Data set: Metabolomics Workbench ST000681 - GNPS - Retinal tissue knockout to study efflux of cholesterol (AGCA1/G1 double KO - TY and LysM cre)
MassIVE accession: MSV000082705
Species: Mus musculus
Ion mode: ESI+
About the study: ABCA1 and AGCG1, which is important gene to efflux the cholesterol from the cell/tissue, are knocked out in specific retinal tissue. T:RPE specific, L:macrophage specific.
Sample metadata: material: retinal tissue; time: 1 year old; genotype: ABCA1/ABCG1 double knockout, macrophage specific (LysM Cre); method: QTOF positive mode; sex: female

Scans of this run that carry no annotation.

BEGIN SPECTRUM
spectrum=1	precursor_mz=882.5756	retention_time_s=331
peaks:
[184.0740,11], [185.0772,4], [186.0784,3], [187.0811,1],
[696.5043,1], [697.5164,11], [879.7608,1], [882.5769,100]
END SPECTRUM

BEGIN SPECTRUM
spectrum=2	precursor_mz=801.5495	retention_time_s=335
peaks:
[203.1437,5], [219.1750,89], [220.0291,4], [220.1438,4],
[220.2570,2], [560.2722,2], [566.3573,2], [672.3982,2],
[728.4614,10], [784.5222,45], [798.9941,3], [801.5488,100]
END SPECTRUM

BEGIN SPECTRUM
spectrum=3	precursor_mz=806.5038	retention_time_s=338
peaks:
[184.0743,69], [185.0772,8], [219.1748,8], [220.1783,8],
[221.1817,6], [370.1732,10], [588.3348,13], [780.5524,100],
[789.5389,3], [803.9496,7]
END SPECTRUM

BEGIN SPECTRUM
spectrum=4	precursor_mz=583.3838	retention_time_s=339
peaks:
[175.1489,3], [203.1427,17], [219.1744,100], [238.0842,2],
[327.0754,9], [383.1286,5], [383.1443,13], [439.2032,57],
[495.2621,33], [551.3289,89], [566.4875,3], [568.3406,4],
[568.3685,3], [568.5143,7], [583.3804,18]
END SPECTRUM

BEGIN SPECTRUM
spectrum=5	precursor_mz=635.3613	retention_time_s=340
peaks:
[203.1423,5], [219.1732,60], [225.0716,3], [237.0811,4],
[238.0771,4], [243.1117,1], [253.0968,1], [327.0758,4],
[327.0919,3], [383.1409,12], [429.1946,5], [439.2008,31],
[495.2655,24], [515.4692,1], [551.3288,51], [551.4948,1],
[568.3439,4], [568.5251,4], [583.2201,2], [583.2780,2],
[583.3771,12], [583.4114,2], [633.3047,2], [635.3599,100]
END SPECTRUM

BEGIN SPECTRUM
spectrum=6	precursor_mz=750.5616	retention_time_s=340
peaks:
[184.0740,72], [699.5742,17], [717.5901,100], [750.5607,66]
END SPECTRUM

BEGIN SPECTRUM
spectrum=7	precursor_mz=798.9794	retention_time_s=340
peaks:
[184.0730,35], [699.5804,9], [717.5858,77], [750.5657,100]
END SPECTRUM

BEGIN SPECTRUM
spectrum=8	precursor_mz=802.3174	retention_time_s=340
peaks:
[203.1432,7], [204.1462,3], [219.1744,100], [219.7940,3],
[220.0283,4], [220.1768,81], [561.2765,2], [567.3599,3],
[617.3401,2], [673.3994,3], [717.5914,5], [728.4555,2],
[729.4631,17], [750.5652,6], [784.5213,3], [785.5251,65],
[799.9967,5]
END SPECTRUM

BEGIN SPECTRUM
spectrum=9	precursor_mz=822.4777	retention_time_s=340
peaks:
[203.1425,6], [204.1463,2], [219.1742,100], [220.1776,54],
[785.5150,3], [802.5508,9], [822.4776,56]
END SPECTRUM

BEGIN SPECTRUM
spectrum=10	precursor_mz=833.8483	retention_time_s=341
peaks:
[184.0735,41], [830.5675,100]
END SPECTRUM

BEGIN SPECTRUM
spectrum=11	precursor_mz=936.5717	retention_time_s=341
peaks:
[695.5001,3], [717.4844,29], [751.5622,34], [815.4576,12],
[854.5663,26], [858.5020,100], [878.5676,8], [936.5735,41]
END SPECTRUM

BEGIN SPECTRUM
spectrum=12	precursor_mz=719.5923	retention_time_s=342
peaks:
[184.0741,100], [185.0775,18], [186.0774,4], [700.5855,14],
[701.5865,5], [703.5673,5]
END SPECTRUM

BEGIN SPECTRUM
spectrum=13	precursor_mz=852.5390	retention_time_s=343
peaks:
[184.0743,12], [669.4839,5], [719.5687,3], [792.5530,100],
[793.4772,6], [852.5503,49]
END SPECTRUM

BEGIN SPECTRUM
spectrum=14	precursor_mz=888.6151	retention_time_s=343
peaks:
[184.0743,14], [669.4873,8], [703.5598,7], [792.5527,46],
[793.4720,8], [794.5571,3], [830.5678,100], [852.5497,54],
[888.6140,34]
END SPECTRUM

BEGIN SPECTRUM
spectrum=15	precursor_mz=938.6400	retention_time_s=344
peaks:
[184.0743,16], [669.4874,2], [703.5517,5], [753.5707,19],
[792.5524,12], [830.5688,76], [852.5510,16], [880.5821,100],
[888.6091,23]
END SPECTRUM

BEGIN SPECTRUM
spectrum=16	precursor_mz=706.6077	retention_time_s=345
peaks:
[184.0744,100], [185.0773,37], [186.0788,31], [187.0817,5],
[688.5734,4], [703.5690,12], [704.3293,3]
END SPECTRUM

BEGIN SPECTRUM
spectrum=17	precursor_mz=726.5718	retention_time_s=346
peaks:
[184.0741,10], [185.0776,3], [186.0789,3], [542.4860,11],
[543.4943,55], [666.4807,11], [667.4860,100], [706.5175,3],
[706.5788,47], [724.2410,3]
END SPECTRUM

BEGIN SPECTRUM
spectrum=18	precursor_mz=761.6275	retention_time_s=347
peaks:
[184.0740,28], [542.4878,5], [666.4797,9], [703.5728,100],
[725.5557,22], [761.6181,18]
END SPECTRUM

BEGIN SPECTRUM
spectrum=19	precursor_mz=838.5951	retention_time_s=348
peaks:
[651.5333,24], [652.5374,35], [653.5390,100], [697.5165,50],
[780.5521,4]
END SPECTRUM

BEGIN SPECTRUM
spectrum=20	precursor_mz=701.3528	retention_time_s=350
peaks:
[267.2687,2], [385.3460,3], [413.3277,7], [529.3864,5],
[547.3955,10], [651.5319,100], [681.4666,12], [698.4996,15]
END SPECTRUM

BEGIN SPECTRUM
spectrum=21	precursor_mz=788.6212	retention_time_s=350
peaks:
[577.5186,25], [603.5331,5], [647.5007,100]
END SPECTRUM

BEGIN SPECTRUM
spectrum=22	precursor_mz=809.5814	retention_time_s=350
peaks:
[184.0737,32], [647.5026,3], [806.5706,100], [809.5833,14]
END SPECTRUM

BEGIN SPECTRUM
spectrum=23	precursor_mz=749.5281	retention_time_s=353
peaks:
[184.0738,32], [577.5172,54], [729.5845,3], [730.5891,68],
[744.5532,100]
END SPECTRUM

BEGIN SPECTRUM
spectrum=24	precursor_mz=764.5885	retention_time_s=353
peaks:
[184.0738,23], [577.5182,15], [579.5287,4], [621.4854,14],
[623.5013,22], [706.5367,100], [756.5498,11], [762.5174,21]
END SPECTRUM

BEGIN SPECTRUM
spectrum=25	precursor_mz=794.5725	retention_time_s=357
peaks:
[125.0014,4], [184.0741,100], [496.3372,2], [604.5356,2],
[605.5338,15], [732.5535,72], [777.5593,2], [794.5660,61]
END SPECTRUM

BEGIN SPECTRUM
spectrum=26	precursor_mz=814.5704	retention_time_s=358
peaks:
[184.0739,3], [341.3056,4], [342.3091,5], [343.3107,3],
[387.2903,2], [605.5411,3], [627.5336,14], [628.5375,18],
[629.5408,100], [673.5181,50], [732.5482,6], [756.5520,2],
[794.5665,15]
END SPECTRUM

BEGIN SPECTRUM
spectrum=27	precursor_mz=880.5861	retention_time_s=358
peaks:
[184.0734,15], [341.3068,3], [342.3096,3], [343.3125,2],
[627.5352,8], [628.5366,11], [629.5389,65], [673.5160,42],
[695.4963,24], [814.5433,82], [822.5968,6], [880.5772,100]
END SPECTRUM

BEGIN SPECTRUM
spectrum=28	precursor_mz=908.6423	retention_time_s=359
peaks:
[184.0736,88], [185.0768,19], [186.0781,5], [629.5405,12],
[673.5162,7], [695.4994,23], [723.5314,36], [807.5699,18],
[808.5724,6], [814.5412,21], [822.6030,6], [880.4916,10],
[880.5775,100], [905.7012,6]
END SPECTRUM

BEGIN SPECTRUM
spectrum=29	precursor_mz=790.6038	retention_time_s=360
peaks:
[184.0732,27], [369.3495,7], [404.3867,3], [549.4891,3],
[571.4655,10], [605.5309,11], [649.5161,9], [695.4587,15],
[732.5514,100], [733.5551,72], [754.5337,75], [790.5971,34]
END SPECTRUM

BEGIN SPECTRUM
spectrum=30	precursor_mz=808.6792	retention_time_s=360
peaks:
[125.0000,5], [184.0732,100], [184.9611,2], [185.0756,35],
[186.0774,20], [805.9976,12], [806.5665,13]
END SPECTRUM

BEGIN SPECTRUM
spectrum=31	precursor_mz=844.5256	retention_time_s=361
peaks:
[184.0729,17], [341.3043,3], [627.5306,69], [764.5507,3],
[785.4511,12], [812.5468,18], [822.5969,100], [844.5236,81]
END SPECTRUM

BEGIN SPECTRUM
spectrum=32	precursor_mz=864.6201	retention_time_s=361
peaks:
[184.0736,11], [723.5337,23], [806.5665,100], [822.6001,3],
[844.5270,5]
END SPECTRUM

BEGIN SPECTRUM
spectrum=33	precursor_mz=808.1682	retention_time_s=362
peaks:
[86.0986,2], [125.0008,6], [184.0742,100], [185.0768,34],
[186.0785,11], [804.9974,2], [805.9957,6]
END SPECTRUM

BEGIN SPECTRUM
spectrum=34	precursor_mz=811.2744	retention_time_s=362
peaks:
[184.0743,47], [185.0776,15], [186.0789,7], [626.5215,2],
[807.5672,28], [808.5764,100]
END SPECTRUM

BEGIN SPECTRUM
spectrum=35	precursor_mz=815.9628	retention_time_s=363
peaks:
[184.0735,28], [185.0770,5], [186.0784,3], [341.3042,6],
[626.5218,5], [627.5339,88], [629.5439,2], [630.5422,6],
[673.5174,10], [674.5215,100], [675.5251,58], [799.5487,9],
[806.5709,46], [807.5694,87], [808.5764,91], [810.5778,6],
[811.5841,77]
END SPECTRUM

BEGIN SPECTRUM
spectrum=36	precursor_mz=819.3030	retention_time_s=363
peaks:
[184.0742,22], [185.0775,2], [341.3069,5], [627.5310,81],
[628.5338,9], [629.5467,7], [630.5444,29], [646.4888,2],
[673.5196,9], [674.5185,93], [675.5228,56], [732.5524,22],
[799.5504,5], [802.5539,4], [806.5701,55], [807.5652,100],
[808.5739,67], [809.5836,6], [811.5815,23], [815.5419,55],
[816.5457,60]
END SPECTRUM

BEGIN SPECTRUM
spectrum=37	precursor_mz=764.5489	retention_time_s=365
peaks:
[124.9999,2], [184.0738,47], [339.2901,3], [579.5336,4],
[623.5033,100], [717.5912,6]
END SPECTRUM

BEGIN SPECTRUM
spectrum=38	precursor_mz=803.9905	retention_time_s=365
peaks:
[184.0742,8], [339.2896,2], [579.5344,4], [621.4854,6],
[623.5040,93], [745.4753,5], [764.5379,100]
END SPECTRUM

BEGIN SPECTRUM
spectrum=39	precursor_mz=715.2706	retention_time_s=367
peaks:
[184.0720,3], [252.2678,6], [264.2687,65], [282.2828,5],
[490.5065,3], [502.4980,14], [504.5107,4], [520.5085,44],
[538.5251,4], [574.4985,2], [682.5569,100], [683.4758,20],
[700.5059,6], [700.5698,32]
END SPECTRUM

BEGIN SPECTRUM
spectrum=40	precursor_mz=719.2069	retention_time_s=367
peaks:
[125.0009,2], [184.0740,100], [185.0770,35], [186.0782,13],
[264.2705,3], [520.5109,4], [682.5613,11], [683.4738,3],
[700.5722,7], [701.5858,5], [717.3030,3]
END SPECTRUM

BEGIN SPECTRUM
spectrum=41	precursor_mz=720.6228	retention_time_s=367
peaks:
[184.0741,100], [185.0771,13], [186.0784,9], [718.2545,3],
[718.5911,3]
END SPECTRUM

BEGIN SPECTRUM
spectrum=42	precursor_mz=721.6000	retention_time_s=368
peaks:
[184.0741,100], [185.0772,15], [186.0782,4]
END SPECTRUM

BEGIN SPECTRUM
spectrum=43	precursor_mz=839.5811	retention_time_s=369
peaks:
[184.0743,60], [653.5451,4], [654.5508,38], [832.5836,100]
END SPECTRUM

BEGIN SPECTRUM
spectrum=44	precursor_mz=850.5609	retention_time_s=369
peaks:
[184.0736,9], [651.5259,4], [652.5406,2], [653.5437,10],
[654.5528,100], [665.5449,14], [698.5208,4], [832.5827,89],
[839.5598,64], [850.5535,25]
END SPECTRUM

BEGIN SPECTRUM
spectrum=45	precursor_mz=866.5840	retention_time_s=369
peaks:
[184.0730,12], [355.0730,3], [623.5019,5], [626.5157,2],
[651.5345,15], [652.5392,6], [653.5292,3], [653.5534,7],
[654.5500,100], [665.5464,36], [698.5244,3], [723.5346,3],
[724.5319,6], [725.5389,67], [765.5245,2], [782.5670,2],
[783.5730,6], [792.5566,2], [808.5717,42], [832.5829,100],
[839.5580,70], [850.5690,32]
END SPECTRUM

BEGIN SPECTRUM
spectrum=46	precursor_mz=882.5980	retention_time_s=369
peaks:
[184.0743,22], [386.2780,1], [623.5048,1], [651.5325,3],
[652.5347,1], [653.5479,2], [654.5480,27], [665.5471,7],
[681.5818,2], [697.5138,4], [723.5312,2], [724.5367,4],
[725.5398,37], [782.5659,2], [783.5651,3], [808.5740,21],
[832.5836,26], [839.5565,18], [839.6210,1], [850.5605,9],
[850.6154,2], [866.5592,45], [866.6382,2], [882.5959,100]
END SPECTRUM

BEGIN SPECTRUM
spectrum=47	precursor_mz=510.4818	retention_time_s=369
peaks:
[60.0462,3], [95.0840,2], [184.0736,4], [184.0803,7],
[228.2291,3], [236.2320,7], [264.2690,100], [282.2828,22],
[492.4522,7], [492.4788,48], [492.5160,15], [510.4786,14]
END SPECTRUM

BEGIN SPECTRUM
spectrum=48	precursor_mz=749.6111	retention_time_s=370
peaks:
[184.0739,44], [492.4732,2], [549.4888,54], [690.5424,100],
[749.6126,28]
END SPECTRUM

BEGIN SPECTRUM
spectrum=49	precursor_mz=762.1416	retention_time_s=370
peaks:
[184.0739,81], [185.0769,16], [186.0782,16], [187.0815,3],
[549.4882,42], [577.5206,11], [690.5392,100], [749.6121,56]
END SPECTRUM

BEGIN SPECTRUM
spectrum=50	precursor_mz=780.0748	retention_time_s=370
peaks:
[184.0728,15], [185.0765,3], [186.0773,3], [549.4898,4],
[575.5061,2], [577.5184,4], [591.5364,4], [597.4844,9],
[625.5059,2], [651.5342,10], [690.5364,12], [721.4777,10],
[749.6136,7], [761.5800,14], [762.5861,100]
END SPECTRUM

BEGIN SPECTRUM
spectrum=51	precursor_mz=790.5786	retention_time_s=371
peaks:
[184.0737,16], [363.2910,3], [575.5050,3], [591.5370,3],
[597.4860,11], [605.5383,6], [625.5153,2], [649.5183,53],
[651.5333,10], [690.5353,3], [721.4749,14], [732.5505,41],
[749.6075,3], [761.5798,5], [762.5834,40], [780.5500,100]
END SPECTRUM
